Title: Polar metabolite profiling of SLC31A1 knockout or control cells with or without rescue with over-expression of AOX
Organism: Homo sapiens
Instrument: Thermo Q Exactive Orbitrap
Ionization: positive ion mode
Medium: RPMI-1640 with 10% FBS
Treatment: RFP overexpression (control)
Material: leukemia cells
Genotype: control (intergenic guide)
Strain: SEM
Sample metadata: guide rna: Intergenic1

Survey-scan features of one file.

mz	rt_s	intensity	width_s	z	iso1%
421.959	398	2.4e4	18	-	-
345.086	399	4.7e4	60	-	-
148.097	401	1.1e5	23	-	-
130.086	401	8.7e4	42	-	-
418.938	401	2.5e4	12	-	-
168.123	401	2.4e4	55	-	-
215.139	401	2.3e4	41	-	-
249.108	402	1.6e5	6	-	-
410.072	402	9.0e4	14	-	-
459.974	402	8.8e4	58	-	-
161.092	402	8.0e4	6	-	-
215.066	402	5.3e4	9	-	-
202.119	402	3.5e4	21	-	-
516.979	402	3.4e4	63	-	-
184.108	402	3.1e4	49	-	-
128.034	402	2.7e4	41	-	-
139.087	402	2.3e4	44	-	-
418.947	404	3.4e4	21	-	-
208.060	404	3.1e4	51	-	-
548.011	404	2.5e4	9	-	-
146.062	404	2.5e4	12	-	-
557.991	404	2.5e4	12	-	-
830.902	405	7.5e4	26	1	36
602.000	405	4.1e4	12	-	-
874.893	405	3.1e4	33	-	-
129.102	407	2.9e5	126	1	8
157.133	407	1.1e5	21	-	-
90.547	407	8.1e4	24	-	-
516.037	407	7.5e4	21	-	-
90.659	407	2.4e4	20	-	-
120.070	407	2.3e4	8	-	-
214.144	407	2.1e4	17	-	-
461.971	407	2.1e4	30	-	-
513.085	410	1.1e5	26	-	-
167.048	410	7.6e4	22	-	-
496.938	410	4.6e4	23	-	-
140.002	410	3.8e4	21	-	-
455.031	410	3.6e4	24	-	-
302.243	410	3.2e4	35	-	-
235.100	410	3.2e4	15	-	-
144.102	410	2.8e4	20	-	-
206.077	411	2.4e5	27	-	-
219.097	411	2.2e5	13	-	-
181.028	411	1.8e5	30	-	-
440.941	411	1.0e5	12	-	-
852.880	411	9.5e4	13	1	34
183.061	411	8.6e4	36	-	-
222.055	411	8.3e4	18	-	-
367.092	411	3.5e4	12	-	-
286.248	411	3.4e4	66	-	-
227.103	411	3.3e4	30	-	-
224.039	411	3.1e4	12	-	-
120.056	411	2.3e4	38	-	-
199.001	411	2.2e4	9	-	-
461.358	413	1.2e5	49	-	-
276.107	413	9.5e4	21	-	-
630.045	413	5.8e4	18	-	-
479.186	413	5.7e4	13	-	-
413.140	413	5.5e4	15	-	-
294.118	413	5.5e4	12	-	-
224.088	413	4.9e4	36	-	-
208.075	413	3.9e4	18	-	-
722.505	413	3.7e4	23	-	-
436.141	414	3.1e5	13	1	17
367.004	414	2.3e5	7	-	-
188.092	414	2.2e5	19	-	-
277.055	414	1.7e5	18	-	-
388.986	414	1.1e5	9	-	-
236.093	414	1.0e5	6	-	-
266.104	414	1.0e5	6	-	-
273.072	414	9.4e4	10	-	-
784.953	414	9.2e4	6	-	-
299.036	414	8.7e4	12	-	-
311.036	414	8.4e4	18	-	-
214.032	414	7.7e4	10	-	-
176.139	414	7.2e4	31	-	-
140.054	414	7.0e4	13	-	-
337.052	414	6.8e4	9	-	-
164.092	414	6.3e4	16	-	-
293.086	414	6.2e4	31	-	-
248.095	414	5.7e4	27	-	-
308.097	414	4.0e4	6	-	-
130.050	416	3.3e5	16	-	-
182.048	416	3.3e5	9	-	-
275.087	416	2.7e5	22	1	16
189.087	416	2.6e5	12	-	-
401.069	416	2.6e5	15	1	18
305.086	416	2.4e5	13	-	-
157.061	416	2.2e5	10	-	-
317.085	416	2.2e5	15	-	-
315.070	416	1.6e5	21	-	-
194.048	416	1.6e5	16	-	-
303.081	416	1.4e5	12	-	-
331.063	416	1.3e5	7	-	-
327.069	416	1.2e5	16	-	-
559.995	416	1.1e5	12	-	-
441.062	416	1.1e5	10	-	-
310.112	416	1.1e5	13	-	-
387.102	416	1.1e5	19	-	-
258.108	416	1.0e5	7	-	-
326.107	416	9.5e4	16	-	-
328.063	416	8.6e4	10	-	-
806.935	416	7.6e4	9	-	-
347.057	416	7.6e4	12	-	-
355.063	416	7.5e4	18	-	-
299.075	416	7.4e4	16	-	-
304.102	416	7.4e4	16	-	-
653.100	416	6.0e4	9	-	-
344.096	416	5.8e4	16	-	-
457.058	416	5.2e4	16	-	-
429.063	416	5.2e4	15	-	-
375.138	416	5.1e4	6	-	-
273.060	416	4.9e4	12	-	-
245.076	416	4.5e4	10	-	-
457.303	416	4.4e4	84	-	-
267.108	416	4.3e4	9	-	-
239.055	416	4.3e4	7	-	-
307.065	416	4.1e4	13	-	-
228.098	416	4.0e4	6	-	-
187.071	416	3.6e4	9	-	-
196.060	416	3.5e4	15	-	-
282.083	417	2.9e5	13	-	-
345.080	417	2.3e5	78	-	-
306.081	417	2.0e5	13	-	-
187.108	417	1.4e5	15	-	-
167.154	417	1.3e5	48	-	-
379.085	417	9.6e4	12	-	-
329.086	417	9.6e4	22	-	-
320.077	417	8.7e4	9	-	-
123.097	417	8.5e4	18	-	-
487.107	417	8.1e4	12	-	-
162.009	417	8.0e4	27	-	-
205.118	417	7.7e4	13	-	-
343.063	417	7.6e4	16	-	-
240.086	417	6.6e4	13	-	-
159.113	417	6.5e4	42	-	-
408.148	417	6.2e4	13	-	-
721.501	417	6.1e4	95	-	-
383.057	417	6.0e4	15	-	-
357.044	417	5.8e4	18	-	-
155.010	417	5.7e4	12	-	-
287.075	417	5.3e4	15	-	-
136.039	417	5.2e4	16	-	-
158.045	417	5.2e4	16	-	-
339.068	417	4.9e4	9	-	-
358.123	417	4.5e4	10	-	-
443.079	417	4.2e4	10	-	-
164.007	417	4.0e4	18	-	-
198.076	417	3.9e4	12	-	-
274.092	417	3.7e4	12	-	-
408.112	417	3.7e4	24	-	-
363.091	419	1.4e5	15	-	-
420.149	419	1.1e5	16	-	-
480.115	419	9.2e4	21	1	45
462.091	419	8.8e4	15	-	-
432.148	419	7.8e4	12	-	-
538.004	419	7.3e4	15	-	-
127.050	419	7.0e4	22	-	-
341.047	419	6.7e4	10	-	-
508.164	419	5.4e4	13	-	-
424.107	419	5.3e4	18	-	-
422.128	419	5.2e4	10	-	-
361.123	419	5.1e4	12	-	-
140.071	419	4.5e4	13	-	-
259.044	419	4.4e4	19	-	-
324.091	419	4.3e4	10	-	-
297.058	419	4.2e4	9	-	-
390.138	419	4.1e4	7	-	-
250.988	419	4.0e4	27	-	-
536.163	419	4.0e4	10	-	-
454.118	419	3.6e4	16	-	-
160.133	420	2.5e5	18	-	-
154.050	420	1.4e5	18	-	-
417.064	420	1.2e5	16	-	-
219.019	420	9.8e4	18	-	-
171.096	420	9.6e4	21	-	-
478.154	420	7.9e4	12	-	-
393.102	420	6.4e4	16	-	-
424.088	420	6.1e4	15	-	-
424.144	420	6.1e4	7	-	-
419.080	420	6.0e4	16	-	-
484.073	420	5.9e4	15	-	-
506.167	420	4.6e4	6	-	-
258.061	420	4.3e4	19	-	-
304.149	420	4.1e4	10	-	-
510.144	420	3.0e4	9	-	-
116.104	422	2.2e5	24	-	-
485.070	422	1.6e5	16	-	-
329.047	422	1.2e5	16	-	-
404.117	422	1.1e5	10	-	-
302.086	422	8.0e4	34	-	-
444.378	422	7.8e4	58	-	-
434.127	422	6.3e4	10	-	-
84.064	422	5.7e4	359	-	-
448.143	422	4.9e4	12	-	-
374.107	422	4.5e4	13	-	-
438.159	422	4.1e4	9	-	-
463.088	423	2.9e5	19	1	20
272.076	423	1.4e5	18	-	-
165.113	423	9.1e4	114	-	-
367.062	423	8.5e4	15	-	-
506.149	423	7.9e4	12	-	-
420.112	423	6.5e4	13	-	-
578.150	423	5.4e4	9	-	-
358.084	423	5.2e4	10	-	-
217.107	423	4.9e4	12	-	-
346.083	423	4.4e4	13	-	-
322.076	425	3.3e5	78	-	-
289.072	425	2.3e5	27	-	-
442.098	425	1.5e5	22	-	-
261.144	425	1.4e5	18	-	-
217.118	425	1.3e5	22	-	-
490.155	425	1.2e5	16	-	-
386.168	425	1.0e5	16	-	-
263.057	425	9.2e4	22	-	-
122.088	425	9.2e4	19	-	-
179.034	425	8.9e4	19	-	-
318.080	425	8.2e4	98	-	-
71.013	425	8.1e4	19	-	-
121.087	425	7.8e4	19	-	-
103.039	425	7.3e4	52	-	-
96.044	425	6.7e4	107	-	-
138.091	425	6.0e4	66	-	-
228.232	425	5.3e4	87	-	-
392.089	425	5.1e4	19	-	-
221.017	425	5.1e4	9	-	-
332.096	425	4.6e4	15	-	-
122.048	425	4.1e4	13	-	-
122.120	425	3.8e4	12	-	-
157.097	426	2.8e5	18	-	-
183.029	426	2.4e5	22	-	-
130.123	426	1.2e5	25	-	-
166.051	426	7.8e4	37	-	-
160.097	426	6.8e4	53	-	-
163.111	426	6.5e4	13	-	-
340.122	426	6.4e4	68	-	-
207.124	426	5.8e4	63	-	-
163.039	426	5.8e4	25	-	-
85.028	426	5.6e4	13	-	-
248.076	426	5.0e4	21	-	-
277.102	426	4.8e4	15	-	-
778.508	426	4.8e4	9	-	-
331.001	426	4.4e4	47	-	-
190.107	428	3.0e5	53	-	-
263.061	428	2.6e5	24	-	-
116.077	428	2.1e5	10	-	-
533.131	428	2.1e5	12	1	27
648.191	428	1.8e5	12	1	32
390.119	428	1.3e5	24	-	-
158.092	428	1.1e5	12	-	-
380.154	428	9.4e4	18	-	-
116.062	428	8.8e4	15	-	-
571.084	428	8.4e4	18	-	-
116.083	428	8.0e4	16	-	-
262.960	428	6.2e4	16	-	-
452.321	428	6.1e4	150	-	-
95.060	428	5.0e4	66	-	-
267.047	428	4.8e4	16	-	-
290.269	428	4.8e4	53	-	-
291.069	428	4.7e4	18	-	-
188.055	428	4.3e4	21	-	-
71.012	428	3.5e4	15	-	-
554.113	429	1.4e5	18	-	-
155.034	429	1.2e5	25	-	-
499.067	429	1.1e5	19	-	-
244.094	429	1.1e5	12	-	-
199.060	429	7.1e4	18	-	-
703.005	429	6.9e4	22	-	-
482.112	429	6.5e4	12	-	-
532.134	429	5.0e4	9	-	-
445.026	429	4.6e4	25	-	-
380.166	429	3.8e4	10	-	-
80.049	429	3.3e4	9	-	-
382.133	431	3.0e5	50	-	-
150.058	431	2.5e5	24	-	-
141.018	431	2.1e5	22	-	-
462.160	431	1.5e5	24	-	-
113.023	431	1.4e5	22	-	-
253.104	431	1.4e5	102	-	-
366.051	431	1.2e5	27	-	-
116.064	431	1.2e5	27	-	-
577.092	431	9.8e4	13	-	-
149.044	431	8.5e4	22	-	-
87.044	431	6.2e4	29	-	-
412.107	431	5.6e4	15	-	-
288.076	431	5.5e4	18	-	-
136.112	431	4.8e4	45	-	-
659.084	431	4.8e4	15	-	-
110.060	431	4.5e4	27	-	-
514.122	431	4.5e4	10	-	-
663.450	431	4.4e4	47	-	-
206.066	431	4.4e4	27	-	-
222.112	431	4.4e4	12	-	-
368.051	431	4.3e4	24	-	-
209.044	432	2.6e5	22	-	-
221.113	432	2.6e5	43	-	-
377.086	432	1.6e5	16	-	-
245.078	432	7.2e4	6	-	-
181.049	432	6.4e4	41	-	-
271.062	432	6.2e4	22	-	-
307.039	432	5.5e4	38	-	-
214.180	432	4.5e4	41	-	-
143.034	432	4.1e4	21	-	-
200.164	432	3.9e4	36	-	-
263.090	434	2.6e5	19	-	-
130.159	434	2.0e5	104	-	-
399.068	434	1.4e5	16	-	-
515.119	434	1.3e5	18	-	-
185.044	434	1.3e5	19	-	-
326.084	434	1.1e5	30	-	-
166.097	434	7.8e4	101	-	-
262.964	434	7.7e4	22	-	-
91.054	434	6.1e4	17	-	-
191.034	434	5.3e4	16	-	-
394.169	434	5.1e4	21	-	-
73.028	434	4.7e4	28	-	-
388.034	434	4.6e4	21	-	-
114.055	434	4.4e4	29	-	-
452.135	434	4.2e4	12	-	-
295.210	434	4.0e4	21	-	-
389.030	435	1.7e5	30	-	-
301.031	435	1.6e5	29	-	-
173.044	435	1.5e5	19	-	-
189.123	435	1.3e5	18	-	-
233.134	435	1.1e5	14	-	-
129.064	435	7.6e4	14	-	-
467.007	435	7.3e4	27	-	-
724.226	435	7.1e4	9	-	-
349.038	435	6.7e4	30	-	-
398.073	435	6.7e4	17	-	-
164.070	435	5.0e4	6	-	-
121.065	435	4.6e4	12	-	-
262.063	435	3.6e4	6	-	-
367.048	437	2.9e5	32	-	-
144.096	437	1.8e5	17	-	-
547.128	437	1.1e5	19	-	-
129.092	437	1.0e5	15	-	-
453.173	437	8.9e4	15	-	-
150.076	437	6.4e4	21	-	-
294.054	437	4.8e4	53	-	-
198.149	437	4.7e4	51	-	-
496.148	437	4.3e4	17	-	-
173.081	438	2.2e5	15	-	-
187.071	438	1.0e5	24	-	-
194.113	438	9.8e4	11	-	-
118.065	438	9.7e4	21	-	-
137.060	438	6.9e4	15	-	-
223.108	438	5.3e4	15	-	-
227.183	438	4.7e4	47	-	-
183.078	438	4.4e4	11	-	-
575.127	438	3.7e4	14	-	-
399.144	440	9.5e4	17	-	-
192.099	440	7.7e4	14	-	-
389.118	440	7.0e4	17	-	-
201.051	440	5.3e4	20	-	-
75.055	440	4.4e4	50	-	-
114.072	440	4.1e4	11	-	-
155.070	440	3.9e4	18	-	-
335.036	440	3.8e4	9	-	-
256.093	441	3.2e5	18	-	-
189.087	441	3.2e5	17	-	-
128.071	441	3.1e5	15	-	-
170.129	441	1.8e5	33	-	-
786.157	441	1.5e5	15	1	30
358.367	441	3.8e4	35	-	-
124.021	441	3.8e4	16	-	-
285.094	441	3.6e4	33	-	-
171.076	443	1.7e5	20	-	-
246.001	443	1.1e5	36	-	-
146.165	443	6.3e4	66	-	-
327.031	443	4.7e4	24	-	-
119.081	443	4.3e4	30	-	-
327.102	443	4.3e4	32	-	-
103.058	443	4.1e4	24	-	-
170.081	443	2.9e4	20	-	-
318.117	444	6.1e4	54	-	-
195.088	444	4.9e4	208	-	-
153.066	444	4.9e4	33	-	-
172.097	444	4.3e4	27	-	-
274.274	444	4.1e4	32	-	-
188.128	444	4.0e4	27	-	-
294.226	444	3.7e4	18	-	-
311.179	444	3.3e4	24	-	-
177.160	446	8.0e4	39	-	-
147.055	446	3.4e4	12	-	-
229.154	447	8.1e4	23	-	-
161.092	447	3.2e4	18	-	-
369.039	450	5.0e4	15	-	-
215.175	450	3.4e4	12	-	-
89.034	452	1.1e5	17	-	-
236.014	452	9.2e4	21	-	-
234.077	453	1.0e5	68	-	-
286.054	453	7.4e4	18	-	-
162.105	453	4.2e4	11	-	-
597.969	453	3.9e4	14	-	-
459.073	453	3.4e4	20	-	-
213.087	453	2.6e4	12	-	-
369.078	455	9.9e4	60	-	-
246.097	455	6.0e4	41	-	-
253.091	455	4.8e4	30	-	-
